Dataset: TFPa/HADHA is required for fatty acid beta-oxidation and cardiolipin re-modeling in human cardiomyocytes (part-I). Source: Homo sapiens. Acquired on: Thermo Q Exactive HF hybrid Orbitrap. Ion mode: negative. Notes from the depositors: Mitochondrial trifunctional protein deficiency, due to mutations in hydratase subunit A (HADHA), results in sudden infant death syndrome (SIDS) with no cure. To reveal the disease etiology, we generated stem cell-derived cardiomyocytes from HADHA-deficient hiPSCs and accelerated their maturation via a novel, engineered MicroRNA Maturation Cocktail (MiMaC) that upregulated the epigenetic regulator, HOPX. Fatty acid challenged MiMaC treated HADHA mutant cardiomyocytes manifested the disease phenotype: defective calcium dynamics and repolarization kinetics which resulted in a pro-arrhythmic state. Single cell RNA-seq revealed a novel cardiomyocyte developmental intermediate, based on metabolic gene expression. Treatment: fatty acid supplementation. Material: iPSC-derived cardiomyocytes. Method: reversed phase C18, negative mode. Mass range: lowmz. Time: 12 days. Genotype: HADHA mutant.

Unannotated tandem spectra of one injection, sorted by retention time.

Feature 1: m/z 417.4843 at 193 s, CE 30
x = [166.1461, 220.6899]
intensity = [65, 100]

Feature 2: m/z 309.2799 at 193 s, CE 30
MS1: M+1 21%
x = [77.3179, 309.2799]
intensity = [1, 100]

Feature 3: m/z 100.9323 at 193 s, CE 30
x = [74.0959, 100.9324]
intensity = [1, 100]

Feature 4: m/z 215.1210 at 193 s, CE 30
x = [73.0002, 92.0493, 93.0525, 125.0956, 138.0377, 142.9968, 143.9991, 147.0994, 149.1155, 158.0074, 159.0105, 171.1017, 208.9678]
intensity = [7, 8, 8, 10, 10, 9, 13, 44, 100, 9, 10, 11, 7]

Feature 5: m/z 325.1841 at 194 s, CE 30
x = [160.9758, 161.0096, 183.0114, 218.0447, 243.0131, 325.1844]
intensity = [1, 6, 4, 2, 1, 100]

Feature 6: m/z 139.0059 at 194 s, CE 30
x = [96.9589, 139.0059]
intensity = [100, 42]

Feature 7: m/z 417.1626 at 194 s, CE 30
x = [92.1956, 98.3434, 139.8123, 213.7290, 213.7545, 249.0861, 306.4062]
intensity = [13, 14, 14, 44, 100, 16, 13]

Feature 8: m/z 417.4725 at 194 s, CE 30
x = [78.6637, 84.0542, 101.6714, 112.6395, 127.6651, 220.6826, 239.7065, 247.0274, 266.4328]
intensity = [78, 74, 67, 70, 67, 100, 66, 66, 78]

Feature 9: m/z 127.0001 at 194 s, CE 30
x = [80.2314, 83.5872, 99.0036]
intensity = [95, 98, 100]

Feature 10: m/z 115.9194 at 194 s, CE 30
x = [89.0133, 99.9246, 115.9195]
intensity = [25, 22, 100]

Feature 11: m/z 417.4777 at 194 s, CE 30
x = [71.6397, 80.0892, 80.6119, 101.6122, 106.5033, 211.5215, 213.7555, 336.9193]
intensity = [12, 13, 14, 15, 17, 13, 100, 16]

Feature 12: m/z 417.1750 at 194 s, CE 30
x = [118.8798, 132.9388, 185.1129, 211.8879, 258.1725, 273.2773, 276.8609]
intensity = [83, 82, 85, 82, 75, 100, 75]
